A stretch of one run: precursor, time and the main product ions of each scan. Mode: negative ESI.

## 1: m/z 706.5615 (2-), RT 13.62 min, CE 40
909.0453  21
112.9842  1000

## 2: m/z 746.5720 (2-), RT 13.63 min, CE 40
746.5737  462
480.3120  25
283.2640  1000
255.2328  37
196.0374  20
140.0105  33

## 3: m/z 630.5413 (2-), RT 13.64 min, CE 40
1206.1211  1000
542.0547  808
407.8556  867
376.9785  897
328.4396  856
311.1574  800
110.7344  722
92.6468  777

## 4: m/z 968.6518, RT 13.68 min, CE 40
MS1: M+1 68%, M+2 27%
903.7808  25
858.1883  29
758.8080  26
723.5853  26
464.3444  23
324.6853  22
283.0440  22
158.9743  275
116.9270  26
115.9193  1000

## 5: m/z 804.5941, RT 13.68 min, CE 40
804.5956  32
329.2473  54
281.2478  20
158.9743  235
116.9272  31
115.9193  1000
99.9243  26
78.9575  42

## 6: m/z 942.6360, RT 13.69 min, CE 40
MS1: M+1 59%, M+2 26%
158.9744  238
116.9272  21
115.9193  1000
99.9244  26

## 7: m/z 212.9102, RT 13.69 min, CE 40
212.9104  297
193.0080  37
192.9896  129
173.0014  50
172.9856  29
164.9958  56
152.9943  31
144.9898  47
118.9229  1000
116.9945  57
112.9839  27
68.9941  52

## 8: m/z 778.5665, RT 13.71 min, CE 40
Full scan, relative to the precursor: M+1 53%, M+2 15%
158.9745  232
116.9274  23
115.9194  1000
99.9244  26

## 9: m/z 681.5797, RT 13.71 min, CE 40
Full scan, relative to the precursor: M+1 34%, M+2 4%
61.9868  1000

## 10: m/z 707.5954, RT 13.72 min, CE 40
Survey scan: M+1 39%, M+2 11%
61.9868  1000

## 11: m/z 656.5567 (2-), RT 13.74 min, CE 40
450.2739  907
356.8849  1000
206.9551  934
200.4850  753
168.9729  834
124.3422  745

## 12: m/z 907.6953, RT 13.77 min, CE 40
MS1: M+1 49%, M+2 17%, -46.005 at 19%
907.6997  1000
863.7082  284
166.0502  185
149.8214  155
141.0333  135
126.0548  231
115.9195  144
115.0604  121
83.0214  151

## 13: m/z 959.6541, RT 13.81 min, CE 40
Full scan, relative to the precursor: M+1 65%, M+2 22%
158.9745  286
116.9273  29
115.9194  1000
99.9238  23

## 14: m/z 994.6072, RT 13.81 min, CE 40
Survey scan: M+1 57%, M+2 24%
888.5859  285
604.3403  146
523.5731  86
434.0400  77
340.2842  69
214.0261  78
193.9263  648
192.9276  334
169.9060  63
149.9359  882
147.9207  68
146.9224  70
144.9797  63
119.9250  79
112.9905  69
109.9406  199
107.9248  253
93.9455  158
91.9299  713
90.9320  1000
90.9224  445
89.9241  227
78.9575  559
73.9280  63

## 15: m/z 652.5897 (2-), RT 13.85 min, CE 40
1243.9484  26
693.4955  21
606.5844  1000
576.5721  31
574.5558  28
558.5575  24
366.3390  35
350.3438  259
324.3284  51
307.3011  86
306.5567  22
294.2421  22
263.2381  24
260.8031  22
237.2229  51
156.9086  20
113.1665  20
96.5927  45
94.9298  22

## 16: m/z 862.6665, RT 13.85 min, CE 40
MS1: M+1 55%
789.9282  27
785.6578  59
426.6960  28
137.0593  24
78.9573  79
69.8861  26
61.9868  1000
61.9280  23

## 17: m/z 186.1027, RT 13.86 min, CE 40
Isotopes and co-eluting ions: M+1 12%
186.1028  1000
170.0716  211
166.9919  31
158.8919  77
155.1638  21
151.8499  25
145.0751  25
142.8969  58
127.8883  39
116.9944  52
115.9195  178
108.8657  22
99.9242  40
92.9940  40
87.0635  21
61.9867  34

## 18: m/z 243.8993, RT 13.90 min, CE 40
243.8999  190
217.9022  24
215.8450  31
197.9058  198
159.8927  27
158.9746  92
151.9120  24
119.9223  27
115.9193  442
99.9244  30
61.9868  1000

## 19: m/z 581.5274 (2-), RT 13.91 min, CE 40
1112.7084  463
1052.6552  406
535.5226  1000
435.4370  391
297.2892  659
248.3596  385
100.1687  320
82.9205  337

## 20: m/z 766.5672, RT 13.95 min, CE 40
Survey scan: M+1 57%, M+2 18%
158.9744  235
116.9272  37
115.9194  1000
99.9241  25

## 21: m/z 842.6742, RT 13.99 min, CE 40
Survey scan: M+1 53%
796.6694  1000
634.6149  563
378.3753  169
265.1082  95
179.0548  69
157.0032  68
126.0131  72
119.0338  169
115.9197  111
113.0231  186
102.8707  73
101.0230  259
89.0231  308
85.0281  73
71.0122  389
59.0123  239

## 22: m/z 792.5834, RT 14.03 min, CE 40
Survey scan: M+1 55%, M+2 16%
158.9745  255
116.9270  35
115.9194  1000
99.9242  30

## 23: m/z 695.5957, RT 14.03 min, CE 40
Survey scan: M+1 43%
158.9742  28
115.9193  108
61.9868  1000

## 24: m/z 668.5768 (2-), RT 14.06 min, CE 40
1088.0004  939
762.8903  775
546.5191  709
506.5516  730
300.5035  782
270.1052  776
203.9566  783
194.9616  772
181.0286  678
167.0544  669
142.7618  674
115.9193  1000
99.7724  682
92.0336  698

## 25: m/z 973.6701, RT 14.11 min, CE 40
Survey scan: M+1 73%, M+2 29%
158.9744  307
116.9272  31
115.9194  1000
99.9243  36

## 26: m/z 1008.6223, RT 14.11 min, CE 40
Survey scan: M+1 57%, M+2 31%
905.7648  87
902.6005  280
618.3570  141
327.2337  105
213.9960  60
193.9263  549
192.9279  289
161.1951  66
149.9356  814
147.9200  97
146.9221  124
142.0305  74
109.9407  180
107.9250  228
105.9195  62
93.9457  174
91.9299  759
90.9320  1000
90.9223  395
89.9242  283
78.9575  688

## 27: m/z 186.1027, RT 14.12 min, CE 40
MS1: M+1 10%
186.1028  1000
170.0712  187
166.9915  32
158.8917  47
145.0761  57
142.8966  49
127.8878  47
125.0948  26
116.9944  92
115.9193  54
99.9247  31
92.9941  37
62.9162  23

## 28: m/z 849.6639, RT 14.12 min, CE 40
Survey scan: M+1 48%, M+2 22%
799.8093  59
799.6724  660
732.5111  37
393.3188  30
371.8675  27
275.6955  29
168.0424  302
153.1672  29
131.1764  27
100.9626  30
78.9575  1000

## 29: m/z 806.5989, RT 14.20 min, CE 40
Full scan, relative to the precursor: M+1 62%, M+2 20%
158.9745  235
116.9271  30
115.9194  1000
99.9242  30

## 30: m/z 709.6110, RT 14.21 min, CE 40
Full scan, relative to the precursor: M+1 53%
61.9868  1000

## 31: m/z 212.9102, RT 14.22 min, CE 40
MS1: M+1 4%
212.9104  267
197.9907  23
193.0078  32
192.9896  124
173.0007  35
172.9859  21
164.9960  48
152.9951  28
144.9893  48
118.9229  1000
116.9945  43
112.9843  47
68.9941  52

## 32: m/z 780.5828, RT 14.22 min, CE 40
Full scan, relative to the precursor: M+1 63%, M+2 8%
158.9745  208
116.9272  22
115.9193  1000
99.9242  29

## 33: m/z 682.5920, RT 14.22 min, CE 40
279.3753  544
104.7213  494
69.7079  468
69.4848  1000
61.6238  604
50.4977  505

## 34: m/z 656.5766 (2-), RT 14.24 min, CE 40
656.5702  1000
362.9979  420
209.8010  410
166.4066  520
118.2013  470
96.1947  400

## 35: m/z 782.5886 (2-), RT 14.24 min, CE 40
1409.3827  29
1258.3568  28
279.2327  31
160.9729  74
159.9750  222
158.9742  298
117.9252  39
117.9175  235
116.9195  425
115.9193  1000

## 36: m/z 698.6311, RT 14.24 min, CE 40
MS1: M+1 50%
658.2102  77
652.6279  1000
633.4706  78
408.3835  110
396.3897  105
394.3681  90
267.2349  125
257.9905  71
196.8069  71

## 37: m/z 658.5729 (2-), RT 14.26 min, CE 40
1121.4117  1000
557.4269  970
509.6718  842
449.7352  936
301.5737  976
136.0490  805

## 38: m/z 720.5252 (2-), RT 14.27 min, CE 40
1154.9775  33
1137.8690  33
967.6406  31
720.5251  222
702.5135  75
672.5052  93
464.2826  133
290.4584  32
272.6775  26
255.2313  34
179.6605  26
147.2325  24
116.9272  95
115.9193  1000
104.6352  26
99.9244  119

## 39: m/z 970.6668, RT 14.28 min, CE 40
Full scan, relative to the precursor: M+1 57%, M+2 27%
158.9745  240
116.9270  33
115.9193  1000
99.9241  38

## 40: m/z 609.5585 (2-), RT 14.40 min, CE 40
976.0617  374
848.3148  348
812.5483  414
702.3202  338
563.5550  1000
380.3229  354
375.6263  376
147.7927  305
136.6991  364
128.9132  352
114.3903  287

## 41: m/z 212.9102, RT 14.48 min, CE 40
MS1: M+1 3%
212.9105  255
192.9898  76
173.0012  20
164.9965  20
118.9229  1000
116.9942  25
112.9840  36
68.9941  38

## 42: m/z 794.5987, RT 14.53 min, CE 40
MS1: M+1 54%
158.9745  240
116.9271  33
115.9193  1000
99.9243  33

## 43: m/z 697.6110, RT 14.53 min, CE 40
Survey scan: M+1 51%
61.9868  1000

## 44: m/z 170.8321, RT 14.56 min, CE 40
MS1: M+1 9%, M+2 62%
170.8323  1000
142.9920  79
130.9935  25
127.0750  26
126.8796  32
120.9892  39
110.0866  13
104.9942  95
102.1310  14
92.9943  101
82.9922  13
73.9835  16
61.9869  96
55.9520  13

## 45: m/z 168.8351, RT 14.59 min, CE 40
168.8353  1000
149.0011  34
128.9950  75
125.0962  69
125.0593  23
122.9351  23
120.9893  43
115.9191  41
92.9943  69
73.0724  22
68.9452  64
52.9480  20

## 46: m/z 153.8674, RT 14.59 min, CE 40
153.8676  1000
63.0666  11
61.9867  47

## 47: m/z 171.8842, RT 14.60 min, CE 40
171.8848  73
125.8911  1000
61.9868  645

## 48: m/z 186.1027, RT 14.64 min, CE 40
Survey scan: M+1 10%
186.1028  1000
170.0708  155
166.9914  55
158.8922  53
145.0757  72
142.8971  41
141.8618  20
135.0147  21
116.9942  44
116.9193  26
115.9193  478
101.9228  23
100.9445  36
99.9240  80
92.9941  26
70.0608  25
61.9866  57
61.0527  21

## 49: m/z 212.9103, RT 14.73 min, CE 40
212.9106  243
192.9898  58
144.9893  26
118.9229  1000
116.9949  22
112.9841  48
68.9942  51

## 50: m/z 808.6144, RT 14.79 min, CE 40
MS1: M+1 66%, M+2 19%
158.9744  241
116.9273  31
115.9194  1000
99.9243  22

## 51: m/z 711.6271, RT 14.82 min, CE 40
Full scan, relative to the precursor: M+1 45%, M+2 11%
61.9868  1000

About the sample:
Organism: Mus musculus
Instrument: Thermo Q Exactive Plus Orbitrap
This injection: material: heart; method: negative ion mode, reversed phase C18; genotype: Fgf21 floxed control (wild type); time: 2 weeks post-surgery; treatment: sham surgery (control); sample source: Heart
Study: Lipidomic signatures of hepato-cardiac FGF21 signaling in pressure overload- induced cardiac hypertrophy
